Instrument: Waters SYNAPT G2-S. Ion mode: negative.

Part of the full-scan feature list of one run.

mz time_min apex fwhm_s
341.207 11.70 3.2e2 18
425.256 11.74 2.6e3 10
321.209 11.76 3.6e3 14
723.573 11.76 3.1e2 22
351.219 11.78 6.0e2 12
737.586 11.78 3.8e2 19
400.907 11.78 3.2e2 17
339.199 11.79 6.2e3 27
411.345 11.81 6.0e2 6
356.156 11.81 3.9e2 4
709.557 11.81 3.8e2 32
469.280 11.86 1.0e3 12
341.196 11.86 4.3e2 19
681.531 11.86 3.3e2 10
248.973 11.88 3.6e2 37
681.523 11.93 3.6e2 22
174.002 11.94 3.0e2 23
513.306 11.96 5.6e2 16
395.245 11.99 5.7e2 13
411.346 11.99 4.2e2 3
919.706 12.01 3.4e2 6
557.332 12.01 3.3e2 13
316.947 12.08 6.9e2 5
145.924 12.11 3.5e2 11
691.530 12.13 5.2e2 46
335.226 12.14 4.5e2 24
695.541 12.16 3.4e2 11
118.926 12.18 3.4e2 21
365.235 12.19 1.0e3 13
353.199 12.21 9.7e2 26
283.263 12.23 4.5e2 12
363.218 12.29 3.0e2 19
193.087 12.33 7.5e2 63
356.158 12.33 3.9e2 24
411.342 12.33 3.0e2 4
383.188 12.34 3.6e2 34
473.279 12.38 3.3e2 10
425.362 12.43 4.4e2 6
465.301 12.47 6.7e2 36
805.618 12.49 3.4e2 45
640.619 12.51 5.5e2 9
409.261 12.51 4.6e2 15
681.527 12.53 3.5e2 17
709.559 12.53 3.3e2 19
425.361 12.63 1.7e3 5
491.355 12.63 3.9e2 22
695.541 12.66 8.5e2 19
283.263 12.69 4.6e2 6
312.173 12.69 3.6e2 10
294.183 12.74 5.6e2 4
400.906 12.76 3.6e2 17
453.285 12.84 4.1e2 11
441.251 12.84 3.3e2 17
145.931 12.86 3.3e2 5
280.907 12.86 3.1e2 6
235.100 12.89 3.1e2 34
187.097 12.91 6.0e2 16
322.893 12.91 4.6e2 5
491.336 12.99 3.5e2 12
157.012 13.09 4.6e2 7
209.080 13.13 6.0e2 18
439.376 13.14 1.0e3 6
102.956 13.14 5.3e2 4
179.071 13.14 3.8e2 4
723.576 13.21 3.8e2 8
691.532 13.21 3.4e2 32
724.576 13.22 3.5e2 7
279.163 13.24 5.5e2 13
723.565 13.24 3.5e2 11
321.210 13.26 5.3e2 28
267.143 13.26 3.5e2 20
134.895 13.27 4.2e3 4
200.859 13.27 1.7e3 5
266.150 13.27 9.8e2 8
168.989 13.27 5.6e2 9
322.891 13.27 4.4e2 11
306.823 13.27 3.8e2 4
340.202 13.27 3.2e2 9
310.176 13.27 3.1e2 8
116.928 13.29 7.6e3 5
135.971 13.29 1.8e3 5
136.892 13.29 1.4e3 10
149.995 13.29 1.4e3 3
248.972 13.29 1.2e3 3
216.853 13.29 1.2e3 4
117.928 13.29 1.2e3 3
238.835 13.29 1.1e3 5
129.976 13.29 8.5e2 9
283.263 13.29 5.3e2 60
326.186 13.29 4.6e2 10
114.935 13.29 4.4e2 3
218.985 13.29 3.5e2 22
180.973 13.31 2.9e3 3
238.932 13.31 1.1e3 3
306.918 13.31 1.1e3 3
102.956 13.31 7.2e2 6
274.884 13.31 7.1e2 3
390.878 13.31 6.5e2 5
652.787 13.31 6.0e2 10
206.898 13.31 5.0e2 3
